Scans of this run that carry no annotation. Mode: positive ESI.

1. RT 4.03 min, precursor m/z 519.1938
519.195 -- 100
514.818 -- 20
507.503 -- 19
507.995 -- 18
428.911 -- 15
301.032 -- 15
255.126 -- 14
342.930 -- 13
170.981 -- 13
507.438 -- 13
296.965 -- 12
390.932 -- 12
471.799 -- 12
497.071 -- 12
498.501 -- 12
510.089 -- 12
498.252 -- 12
255.085 -- 11
348.116 -- 11
502.404 -- 11
301.153 -- 11
469.449 -- 11

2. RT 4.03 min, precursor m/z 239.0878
239.090 -- 100
163.074 -- 91
219.054 -- 27
105.035 -- 25
107.089 -- 24
95.048 -- 15
164.084 -- 15
133.086 -- 14
109.103 -- 14
220.942 -- 13
221.128 -- 10
112.992 -- 10
105.052 -- 7
126.843 -- 4

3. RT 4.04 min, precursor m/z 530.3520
530.349 -- 100
103.077 -- 38
498.501 -- 25
471.293 -- 24
191.130 -- 21
453.925 -- 21
516.495 -- 21
210.056 -- 21
508.001 -- 21
256.962 -- 20
395.485 -- 20
396.852 -- 19
468.315 -- 18
507.503 -- 18
207.071 -- 17
507.456 -- 17
528.600 -- 17
247.925 -- 16
386.765 -- 16
516.432 -- 16
528.014 -- 16
89.060 -- 15

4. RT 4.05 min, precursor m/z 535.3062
535.304 -- 100
329.915 -- 11
97.066 -- 9
171.015 -- 9
191.075 -- 9
451.256 -- 9
403.825 -- 8
533.361 -- 8
469.358 -- 7
497.470 -- 7
526.962 -- 7
169.080 -- 7
282.920 -- 6
299.927 -- 6
335.119 -- 6
229.106 -- 6
333.204 -- 6
477.261 -- 6
280.153 -- 6
491.320 -- 5
213.100 -- 5
406.218 -- 5

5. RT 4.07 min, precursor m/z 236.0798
236.081 -- 100
155.069 -- 25
181.061 -- 9
145.017 -- 7
163.028 -- 7
156.073 -- 6
111.044 -- 4
173.086 -- 4
203.059 -- 4
203.023 -- 4
100.998 -- 4
181.035 -- 3
192.088 -- 3
141.022 -- 3
166.997 -- 3
126.046 -- 3
185.054 -- 3
172.052 -- 3
214.088 -- 3
151.077 -- 3
179.072 -- 3
151.016 -- 3

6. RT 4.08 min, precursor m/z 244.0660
244.067 -- 100
226.178 -- 19
180.044 -- 18
158.054 -- 15
160.994 -- 15
158.975 -- 14
155.076 -- 13
179.004 -- 13
233.041 -- 12
151.075 -- 12
227.046 -- 12
134.974 -- 12
189.051 -- 12
156.065 -- 11
212.197 -- 11
112.046 -- 10
190.110 -- 10
202.999 -- 10
222.053 -- 9
177.983 -- 9
198.801 -- 5

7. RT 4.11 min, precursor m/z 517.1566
517.160 -- 100
255.059 -- 41
471.159 -- 39
273.066 -- 32
505.158 -- 30
174.068 -- 29
361.053 -- 28
277.139 -- 27
292.916 -- 27
149.096 -- 26
167.074 -- 26
498.496 -- 26
207.062 -- 25
236.964 -- 23
332.859 -- 23
510.138 -- 23
269.144 -- 22
397.011 -- 22
507.483 -- 22
329.956 -- 21
510.498 -- 21
497.333 -- 20

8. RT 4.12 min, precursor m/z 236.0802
236.082 -- 100
155.072 -- 50
181.089 -- 30
172.056 -- 25
214.084 -- 23
151.011 -- 20
93.074 -- 19
159.067 -- 19
166.976 -- 19
167.041 -- 19
181.033 -- 19
221.036 -- 18
215.096 -- 16
229.079 -- 13
111.057 -- 13
156.074 -- 13
159.031 -- 11

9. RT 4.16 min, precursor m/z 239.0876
239.090 -- 100
193.095 -- 24
105.032 -- 18
213.153 -- 13
229.076 -- 11
222.089 -- 10

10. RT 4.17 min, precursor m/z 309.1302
309.127 -- 100
291.200 -- 31
109.099 -- 28
115.076 -- 27
177.089 -- 27
210.114 -- 27
291.105 -- 27
299.893 -- 24
193.054 -- 22
264.159 -- 22
307.175 -- 22
263.089 -- 20
264.910 -- 19
157.019 -- 19

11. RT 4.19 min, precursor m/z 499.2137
499.212 -- 100
227.911 -- 12
167.139 -- 12
417.925 -- 12
430.314 -- 11
357.181 -- 11
437.241 -- 11
183.091 -- 11
239.155 -- 11
266.130 -- 11
204.084 -- 10
451.484 -- 10
464.963 -- 10
497.261 -- 10
95.090 -- 9
250.916 -- 9
374.037 -- 9
239.130 -- 9
479.129 -- 9
402.114 -- 8
217.093 -- 8
497.232 -- 8

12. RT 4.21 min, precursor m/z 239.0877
239.087 -- 100
217.090 -- 30
211.174 -- 27
237.157 -- 25
195.098 -- 16
178.992 -- 16
197.075 -- 5

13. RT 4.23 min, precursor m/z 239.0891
239.089 -- 100
137.095 -- 17
134.119 -- 14
192.139 -- 10
230.933 -- 9
175.115 -- 8

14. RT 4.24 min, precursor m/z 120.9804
84.961 -- 100
105.071 -- 37
102.970 -- 21
104.008 -- 16
120.984 -- 8

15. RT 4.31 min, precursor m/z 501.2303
501.231 -- 100
438.504 -- 21
362.902 -- 21
314.305 -- 20
235.025 -- 20
481.228 -- 19
252.123 -- 19
269.010 -- 17
229.013 -- 16
325.137 -- 16
113.966 -- 15
310.668 -- 15
481.150 -- 15
243.129 -- 14
323.333 -- 14
245.067 -- 14
314.842 -- 13
385.204 -- 13
239.140 -- 13
217.084 -- 12
245.142 -- 12
279.161 -- 12

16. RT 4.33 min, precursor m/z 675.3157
675.320 -- 100
534.090 -- 15
517.786 -- 12
576.927 -- 11
617.193 -- 11
537.275 -- 10
468.854 -- 10
173.076 -- 9
640.302 -- 9
420.200 -- 9
365.132 -- 9
548.294 -- 9
462.956 -- 8
283.115 -- 7
429.340 -- 7
586.793 -- 7
657.336 -- 7
422.117 -- 7
435.216 -- 7
283.158 -- 7
499.253 -- 7
629.359 -- 7

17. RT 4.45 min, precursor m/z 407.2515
407.255 -- 100
189.120 -- 26
125.099 -- 26
173.152 -- 26
390.188 -- 25
327.925 -- 24
267.855 -- 22
139.048 -- 20
332.823 -- 20
149.135 -- 19
168.046 -- 18
405.218 -- 18
396.840 -- 18
93.070 -- 17
350.181 -- 17
370.878 -- 17
250.147 -- 16
165.052 -- 16
388.239 -- 15
295.224 -- 14
101.060 -- 14
298.828 -- 12

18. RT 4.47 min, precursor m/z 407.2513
407.254 -- 100
139.048 -- 30
311.139 -- 21
149.133 -- 19
83.048 -- 18
95.083 -- 18
125.093 -- 18
364.083 -- 18
368.902 -- 17
380.788 -- 17
122.045 -- 17
206.092 -- 17
375.942 -- 17
137.060 -- 16
286.112 -- 16
387.241 -- 16
96.005 -- 15
140.055 -- 15
207.071 -- 15
389.242 -- 14
327.140 -- 13
405.245 -- 13

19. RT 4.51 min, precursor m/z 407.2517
407.252 -- 100
121.031 -- 22
299.083 -- 18
259.137 -- 17
381.955 -- 16
101.058 -- 16
311.114 -- 16
335.087 -- 16
389.241 -- 14
139.050 -- 13
242.989 -- 13
253.878 -- 13
224.909 -- 12
389.846 -- 12
367.152 -- 12
262.221 -- 11
272.901 -- 11
344.255 -- 11
281.990 -- 10
368.883 -- 10
157.086 -- 10
319.107 -- 10

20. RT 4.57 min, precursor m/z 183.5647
181.066 -- 100
172.062 -- 90
163.029 -- 85
179.021 -- 84
172.051 -- 69
161.012 -- 61
163.050 -- 60
142.998 -- 58
172.048 -- 42
182.049 -- 38
159.962 -- 35
163.961 -- 34
124.989 -- 31
144.005 -- 27
113.964 -- 26
148.972 -- 26
181.036 -- 26
180.832 -- 25

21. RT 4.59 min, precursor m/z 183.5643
172.059 -- 100
181.063 -- 91
161.014 -- 71
159.969 -- 59
181.039 -- 56
179.025 -- 54
173.053 -- 44
172.035 -- 38
161.072 -- 36
143.000 -- 35
180.030 -- 35
119.006 -- 34
137.011 -- 34
165.091 -- 31
124.991 -- 29
135.994 -- 29
141.958 -- 28
163.029 -- 28
164.053 -- 28
177.973 -- 28
159.995 -- 26
126.980 -- 25

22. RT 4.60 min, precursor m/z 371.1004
371.099 -- 100
275.082 -- 59
231.056 -- 31
343.111 -- 25
173.063 -- 21
240.233 -- 21
179.022 -- 20
290.898 -- 20
162.113 -- 19
241.232 -- 19
260.042 -- 18
310.139 -- 17
247.036 -- 17
266.953 -- 17
316.069 -- 17
124.993 -- 14
182.039 -- 14
131.085 -- 14
189.125 -- 13
257.067 -- 13
285.065 -- 13
257.029 -- 12

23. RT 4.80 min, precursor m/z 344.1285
344.131 -- 100
240.232 -- 76
251.079 -- 47
155.072 -- 34
273.063 -- 34
322.118 -- 28
236.084 -- 19
241.232 -- 19
291.079 -- 10
181.063 -- 10
300.099 -- 10
247.107 -- 9
337.135 -- 9
183.089 -- 9
247.048 -- 9
245.092 -- 8
156.077 -- 8
239.124 -- 8
293.072 -- 8
145.022 -- 8
167.005 -- 8
173.083 -- 8

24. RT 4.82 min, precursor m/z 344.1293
344.130 -- 100
240.230 -- 21
155.068 -- 19
241.233 -- 17
251.079 -- 17
273.075 -- 14
254.244 -- 9
255.288 -- 8
239.062 -- 7
125.090 -- 6
163.080 -- 6
328.206 -- 6
236.080 -- 5
322.138 -- 5
138.080 -- 5
181.065 -- 5
240.274 -- 5
280.106 -- 4
300.109 -- 4
111.046 -- 4
183.175 -- 4
273.052 -- 4

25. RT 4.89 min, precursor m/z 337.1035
337.102 -- 100
320.364 -- 26
258.144 -- 23
258.323 -- 22
324.383 -- 21
263.085 -- 20
163.106 -- 19
237.922 -- 19
290.232 -- 19
300.931 -- 19
162.103 -- 18
139.114 -- 17
167.095 -- 17
257.067 -- 17
272.878 -- 14
259.169 -- 14
302.017 -- 12
335.181 -- 12
196.980 -- 4

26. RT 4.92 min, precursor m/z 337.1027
337.106 -- 100
335.222 -- 22
320.179 -- 20
202.112 -- 20
250.094 -- 19
145.046 -- 18
332.148 -- 18
308.380 -- 15
315.673 -- 15
263.079 -- 14
293.195 -- 14
221.084 -- 12
277.076 -- 12
329.247 -- 12
253.047 -- 12
320.906 -- 12
292.902 -- 11
326.884 -- 9
259.147 -- 9
225.136 -- 8
277.152 -- 7

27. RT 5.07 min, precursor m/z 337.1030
337.105 -- 100
335.224 -- 17
174.131 -- 13
246.870 -- 13
318.268 -- 12
95.048 -- 11
206.925 -- 11
193.156 -- 11
280.104 -- 10
293.349 -- 10
90.978 -- 10
317.100 -- 10
320.122 -- 10
334.952 -- 9
136.052 -- 9
231.112 -- 8
299.124 -- 7
256.885 -- 7
270.888 -- 6
271.052 -- 5
335.189 -- 4

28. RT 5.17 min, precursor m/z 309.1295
309.130 -- 100
86.097 -- 8
97.105 -- 7
164.056 -- 7
142.171 -- 7
239.871 -- 7
289.196 -- 6
307.228 -- 6
269.923 -- 6
298.150 -- 6
287.113 -- 6
295.122 -- 6
246.148 -- 5
127.036 -- 5
118.999 -- 5
293.207 -- 4
307.200 -- 4
306.025 -- 4
252.794 -- 3

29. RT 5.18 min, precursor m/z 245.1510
81.069 -- 100
136.087 -- 97
178.055 -- 86
207.039 -- 72
191.938 -- 69
191.177 -- 66
226.186 -- 28
110.115 -- 21

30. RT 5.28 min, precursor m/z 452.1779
452.182 -- 100
347.904 -- 30
431.679 -- 30
366.145 -- 28
274.077 -- 27
450.342 -- 27
111.078 -- 25
236.085 -- 24
252.078 -- 24
273.061 -- 22
115.108 -- 21
155.053 -- 21
239.124 -- 21
258.096 -- 21
409.266 -- 21
217.107 -- 21
239.084 -- 21
113.060 -- 20
227.073 -- 20
308.149 -- 20
436.924 -- 20
155.075 -- 19

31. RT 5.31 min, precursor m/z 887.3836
887.388 -- 100
347.080 -- 6
777.309 -- 5
325.949 -- 4
266.204 -- 4
556.034 -- 4
465.157 -- 3
477.344 -- 3
515.771 -- 3
829.114 -- 3
185.099 -- 3
608.776 -- 3
428.004 -- 3
743.320 -- 3
433.207 -- 3
498.830 -- 3
528.778 -- 3
551.311 -- 3
574.747 -- 3
801.857 -- 3
849.456 -- 3
866.091 -- 3

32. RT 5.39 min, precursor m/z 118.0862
118.085 -- 100
99.002 -- 31

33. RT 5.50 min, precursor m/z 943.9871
943.991 -- 100
127.146 -- 32
343.394 -- 31
522.755 -- 31
354.123 -- 28
311.110 -- 26
280.127 -- 24
483.840 -- 24
812.755 -- 24
820.854 -- 24
811.007 -- 23
269.265 -- 22
407.322 -- 21
272.927 -- 20
367.144 -- 20
764.310 -- 19
598.959 -- 18
657.254 -- 18
749.609 -- 18
840.397 -- 18
423.234 -- 17
636.870 -- 17

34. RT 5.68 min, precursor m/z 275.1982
275.198 -- 100
183.171 -- 44
257.212 -- 34
271.282 -- 25
109.101 -- 24
165.162 -- 21
229.197 -- 19
257.102 -- 12
221.129 -- 8
273.158 -- 5

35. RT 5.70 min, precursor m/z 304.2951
304.297 -- 100
215.026 -- 48
83.084 -- 27
275.232 -- 27
212.191 -- 25
92.055 -- 24
263.919 -- 24
294.000 -- 24
135.115 -- 23
113.062 -- 21
192.070 -- 19
251.184 -- 18
241.112 -- 17
271.078 -- 17
215.155 -- 16
283.121 -- 16
280.941 -- 14
280.340 -- 12
249.068 -- 11
285.280 -- 10

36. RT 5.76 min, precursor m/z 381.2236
381.226 -- 100
142.943 -- 28
268.221 -- 25
356.027 -- 20
377.160 -- 20
341.103 -- 16
379.246 -- 16
237.185 -- 15
341.192 -- 15
353.233 -- 14
343.114 -- 13
297.096 -- 12
307.179 -- 12

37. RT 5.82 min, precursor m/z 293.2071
293.207 -- 100
275.181 -- 31
160.053 -- 27
275.206 -- 27
113.060 -- 24
248.930 -- 24
148.026 -- 23
101.950 -- 22
269.209 -- 21
252.942 -- 19
279.910 -- 19
291.197 -- 18
273.082 -- 17
276.168 -- 16
262.027 -- 14
155.111 -- 13
259.159 -- 12
271.118 -- 12
232.136 -- 5
245.857 -- 5

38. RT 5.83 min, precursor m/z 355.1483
355.152 -- 100
353.251 -- 23
353.170 -- 20
265.137 -- 19
319.014 -- 18
136.927 -- 17
148.057 -- 17
309.164 -- 17
142.120 -- 16
142.939 -- 16
154.927 -- 15
324.928 -- 15
269.252 -- 14
335.167 -- 14
144.931 -- 13
335.225 -- 12
301.184 -- 12
308.227 -- 12
337.274 -- 12
353.285 -- 11
261.038 -- 9
279.184 -- 9

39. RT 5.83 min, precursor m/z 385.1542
367.150 -- 100
385.158 -- 79
349.141 -- 63
261.170 -- 42
159.062 -- 34
192.882 -- 30
277.168 -- 30
223.139 -- 28
287.194 -- 28
189.117 -- 26
332.848 -- 26
225.153 -- 24
306.352 -- 24
367.430 -- 24
253.148 -- 23
305.207 -- 23
243.160 -- 22
247.139 -- 22
349.291 -- 22
383.240 -- 22
153.091 -- 21
368.140 -- 21

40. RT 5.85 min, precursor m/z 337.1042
337.105 -- 100
190.956 -- 26
191.069 -- 24
303.185 -- 24
83.083 -- 19
194.123 -- 18
273.132 -- 18
335.208 -- 18
253.221 -- 13
254.211 -- 13
316.962 -- 12
310.862 -- 11

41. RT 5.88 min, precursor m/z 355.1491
355.153 -- 100
196.032 -- 30
172.938 -- 29
192.090 -- 27
253.215 -- 26
345.014 -- 25
95.087 -- 24
261.216 -- 24
349.150 -- 24
296.299 -- 23
215.003 -- 22
178.093 -- 21
323.133 -- 19
148.059 -- 18
312.240 -- 18
136.922 -- 16
282.245 -- 16
304.209 -- 15
337.128 -- 15
245.190 -- 14
353.188 -- 14
353.346 -- 11

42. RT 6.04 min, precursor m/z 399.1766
399.180 -- 100
296.293 -- 26
142.938 -- 20
297.300 -- 19
247.957 -- 18
193.092 -- 16
310.314 -- 16
182.112 -- 14
144.998 -- 14
275.193 -- 13
212.072 -- 12
229.013 -- 12
271.137 -- 12
370.878 -- 12
319.210 -- 11
167.105 -- 11
247.928 -- 10
296.180 -- 10
298.312 -- 9
384.181 -- 9
397.249 -- 9
306.181 -- 8

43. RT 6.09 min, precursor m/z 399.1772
399.180 -- 100
329.200 -- 23
343.129 -- 16
378.007 -- 16
175.102 -- 15
259.156 -- 15
338.354 -- 15
297.693 -- 14
319.228 -- 14
319.264 -- 14
112.079 -- 13
225.070 -- 13
196.967 -- 12
296.297 -- 12
357.147 -- 12
201.142 -- 12
228.056 -- 12
157.091 -- 11
275.186 -- 11
279.158 -- 11
377.210 -- 11
175.121 -- 10

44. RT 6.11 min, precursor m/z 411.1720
411.168 -- 100
393.157 -- 55
331.220 -- 40
261.178 -- 26
287.191 -- 22
313.209 -- 21
288.196 -- 19
361.167 -- 18
341.232 -- 17
231.191 -- 17
277.178 -- 17
331.158 -- 16
209.076 -- 16
287.230 -- 15
332.226 -- 15
209.116 -- 14
322.217 -- 14
207.140 -- 14
225.145 -- 14
243.163 -- 14
390.735 -- 13
351.125 -- 12

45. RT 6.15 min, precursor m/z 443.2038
443.203 -- 100
363.249 -- 9
362.928 -- 7
441.239 -- 7
105.034 -- 7
185.107 -- 7
252.996 -- 7
322.985 -- 7
152.987 -- 6
295.231 -- 6
427.082 -- 6
261.183 -- 6
391.467 -- 6
142.937 -- 6
144.105 -- 6
202.035 -- 6
323.078 -- 6
428.255 -- 6
235.061 -- 5
109.099 -- 5
413.296 -- 5
430.091 -- 5

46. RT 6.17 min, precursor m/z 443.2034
443.204 -- 100
160.951 -- 8
363.245 -- 7
308.912 -- 6
293.168 -- 6
287.197 -- 5
419.171 -- 5
243.172 -- 5
423.189 -- 5
142.929 -- 5
193.062 -- 5
330.828 -- 5
126.128 -- 5
437.181 -- 5
300.027 -- 4
365.140 -- 4
441.153 -- 4
258.983 -- 4
363.205 -- 4
195.126 -- 4
240.976 -- 4
133.081 -- 4

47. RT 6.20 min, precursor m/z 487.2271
487.232 -- 100
319.222 -- 12
308.324 -- 10
221.069 -- 9
274.836 -- 9
257.115 -- 8
142.939 -- 7
397.185 -- 7
485.196 -- 7
359.238 -- 6
363.241 -- 6
313.193 -- 6
177.163 -- 6
383.272 -- 6
339.259 -- 5
381.869 -- 5
408.295 -- 5
347.195 -- 5
365.193 -- 5
485.231 -- 5
485.286 -- 5
294.219 -- 5

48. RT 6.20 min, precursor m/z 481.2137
481.215 -- 100
419.259 -- 48
261.173 -- 34
183.067 -- 23
357.231 -- 21
375.242 -- 20
225.151 -- 20
401.250 -- 20
260.154 -- 17
364.972 -- 17
287.210 -- 16
376.244 -- 15
391.219 -- 15
95.052 -- 14
455.216 -- 14
269.180 -- 13
362.173 -- 13
235.217 -- 13
241.146 -- 12
281.131 -- 12
318.854 -- 12
323.197 -- 12

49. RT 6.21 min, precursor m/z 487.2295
487.231 -- 100
367.285 -- 12
319.221 -- 7
261.186 -- 6
113.102 -- 5
129.066 -- 5
442.156 -- 5
485.271 -- 5
408.292 -- 4
449.270 -- 4
484.205 -- 4
317.121 -- 4
453.344 -- 4
359.235 -- 4
209.153 -- 4
454.328 -- 4
317.026 -- 3
376.251 -- 3
451.696 -- 3
485.159 -- 3
251.210 -- 3
363.251 -- 3

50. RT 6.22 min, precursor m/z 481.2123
481.213 -- 100
419.268 -- 24
225.153 -- 23
243.163 -- 19
261.171 -- 14
375.241 -- 14
287.186 -- 13
420.273 -- 13
152.075 -- 12
401.262 -- 12
401.492 -- 12
241.143 -- 12
357.224 -- 11
269.180 -- 11
349.213 -- 10
479.303 -- 10
259.157 -- 10
376.251 -- 10
121.065 -- 9
332.217 -- 9
279.185 -- 9
286.209 -- 9

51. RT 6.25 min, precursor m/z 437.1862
437.185 -- 100
419.180 -- 38
420.178 -- 35
237.038 -- 26
243.157 -- 25
269.157 -- 24
277.009 -- 23
376.244 -- 22
401.176 -- 21
257.133 -- 20
366.151 -- 20
416.266 -- 20
235.138 -- 19
261.174 -- 19
262.027 -- 19
402.286 -- 19
271.223 -- 18
371.089 -- 18
383.161 -- 18
337.208 -- 17
267.158 -- 17
279.022 -- 17

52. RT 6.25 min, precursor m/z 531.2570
531.256 -- 100
529.344 -- 13
319.211 -- 11
462.507 -- 10
451.310 -- 9
451.434 -- 9
219.131 -- 9
235.083 -- 9
265.102 -- 9
514.326 -- 8
215.170 -- 8
233.148 -- 8
385.286 -- 8
359.175 -- 7
528.221 -- 7
249.153 -- 7
345.150 -- 7
503.012 -- 7
85.104 -- 7
405.204 -- 7
413.261 -- 7
450.246 -- 7

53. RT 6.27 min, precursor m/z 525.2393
525.236 -- 100
445.287 -- 35
207.051 -- 33
481.215 -- 31
420.269 -- 30
364.166 -- 28
406.848 -- 28
243.163 -- 24
333.230 -- 24
331.221 -- 23
257.144 -- 22
225.067 -- 21
301.146 -- 19
393.258 -- 19
447.293 -- 19
313.216 -- 18
233.066 -- 17
244.173 -- 17
269.181 -- 17
305.196 -- 17
415.149 -- 17
225.150 -- 17

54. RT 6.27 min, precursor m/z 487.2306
487.229 -- 100
407.335 -- 46
257.243 -- 16
416.253 -- 13
464.534 -- 12
301.087 -- 12
133.083 -- 11
460.000 -- 10
318.282 -- 10
171.109 -- 10
177.113 -- 9
405.249 -- 9
408.327 -- 9
408.360 -- 9
439.935 -- 8
260.096 -- 8
468.311 -- 8
294.950 -- 8
319.114 -- 8
195.129 -- 7
285.102 -- 7
333.143 -- 7

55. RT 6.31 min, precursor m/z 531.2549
531.258 -- 100
451.365 -- 22
405.172 -- 10
294.835 -- 9
164.069 -- 8
211.016 -- 8
222.060 -- 8
404.270 -- 8
239.156 -- 8
412.317 -- 8
510.004 -- 7
411.309 -- 7
507.506 -- 7
265.105 -- 7
345.209 -- 7
452.368 -- 7
178.053 -- 6
194.090 -- 6
251.122 -- 6
441.290 -- 6
529.355 -- 6
312.180 -- 6

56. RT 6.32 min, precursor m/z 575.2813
575.283 -- 100
455.332 -- 9
495.321 -- 8
573.344 -- 8
275.147 -- 5
239.085 -- 5
337.124 -- 5
433.975 -- 5
269.180 -- 5
297.044 -- 5
233.081 -- 4
407.255 -- 4
456.365 -- 4
524.059 -- 4
496.336 -- 3
363.240 -- 3
407.074 -- 3
471.311 -- 3
523.157 -- 3
263.215 -- 3
333.161 -- 3
459.377 -- 3

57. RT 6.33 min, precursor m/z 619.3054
619.309 -- 100
499.360 -- 13
533.152 -- 8
281.181 -- 6
344.222 -- 6
613.345 -- 6
265.105 -- 6
427.284 -- 6
337.080 -- 5
500.363 -- 5
539.998 -- 5
319.168 -- 5
515.510 -- 5
541.026 -- 5
604.328 -- 5
235.205 -- 5
616.521 -- 5
617.317 -- 5
499.797 -- 5
539.358 -- 5
358.209 -- 4
458.123 -- 4

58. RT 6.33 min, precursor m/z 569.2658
569.264 -- 100
233.070 -- 72
489.310 -- 70
490.317 -- 35
419.285 -- 34
225.157 -- 29
292.909 -- 29
315.266 -- 25
440.036 -- 25
243.162 -- 25
323.154 -- 25
491.312 -- 25
485.291 -- 24
279.195 -- 22
375.241 -- 22
375.267 -- 22
223.129 -- 21
269.180 -- 21
302.149 -- 21
189.043 -- 20
402.250 -- 20
411.837 -- 20

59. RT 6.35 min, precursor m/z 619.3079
619.308 -- 100
500.362 -- 5
499.359 -- 5
451.304 -- 4
523.110 -- 3
616.574 -- 3
463.526 -- 3
231.966 -- 3
305.202 -- 3
399.268 -- 3
515.361 -- 3
265.098 -- 2
501.092 -- 2
217.148 -- 2
305.133 -- 2
483.095 -- 2
219.137 -- 2
353.157 -- 2
539.355 -- 2
343.180 -- 2
313.207 -- 2
471.328 -- 2

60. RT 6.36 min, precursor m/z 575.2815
575.282 -- 100
239.084 -- 14
177.112 -- 10
495.384 -- 10
455.327 -- 9
133.089 -- 8
471.337 -- 7
345.268 -- 7
435.228 -- 7
213.222 -- 6
215.058 -- 6
89.060 -- 6
265.097 -- 6
435.261 -- 6
507.815 -- 6
89.047 -- 6
428.313 -- 6
456.319 -- 6
97.101 -- 6
301.273 -- 5
199.099 -- 5
237.062 -- 5

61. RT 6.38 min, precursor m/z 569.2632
569.269 -- 100
489.309 -- 64
279.201 -- 31
402.123 -- 29
529.255 -- 26
420.272 -- 25
547.292 -- 25
445.275 -- 24
251.106 -- 24
133.974 -- 23
269.183 -- 23
313.201 -- 22
419.266 -- 22
233.061 -- 20
261.167 -- 19
403.169 -- 19
331.245 -- 18
567.395 -- 18
195.140 -- 18
388.863 -- 18
407.343 -- 18
530.672 -- 18

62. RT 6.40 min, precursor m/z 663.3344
663.336 -- 100
543.387 -- 22
544.392 -- 9
353.207 -- 3
583.443 -- 3
561.906 -- 3
133.084 -- 3
293.236 -- 3
283.113 -- 3
545.401 -- 3
539.356 -- 3
408.501 -- 2
309.125 -- 2
503.088 -- 2
515.352 -- 2
576.301 -- 2
247.203 -- 2
286.014 -- 2
447.259 -- 2
595.471 -- 2
177.108 -- 2
258.016 -- 2

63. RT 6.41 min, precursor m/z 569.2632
569.261 -- 100
489.317 -- 92
337.099 -- 29
375.240 -- 28
490.314 -- 27
225.157 -- 26
423.120 -- 25
255.241 -- 24
243.154 -- 23
353.177 -- 23
523.567 -- 23
523.767 -- 23
267.152 -- 22
313.215 -- 22
491.744 -- 22
330.035 -- 21
534.201 -- 21
357.226 -- 20
523.216 -- 20
381.282 -- 19
532.343 -- 19
223.138 -- 18

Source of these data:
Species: Homo sapiens
Acquired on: maXis
Preparation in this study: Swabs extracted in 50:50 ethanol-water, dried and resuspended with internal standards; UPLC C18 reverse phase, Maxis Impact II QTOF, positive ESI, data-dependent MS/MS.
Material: skin swab, armpit
Method: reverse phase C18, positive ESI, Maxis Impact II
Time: Week 6
Clinical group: healthy
Study: Lululemon clothes study
Accession: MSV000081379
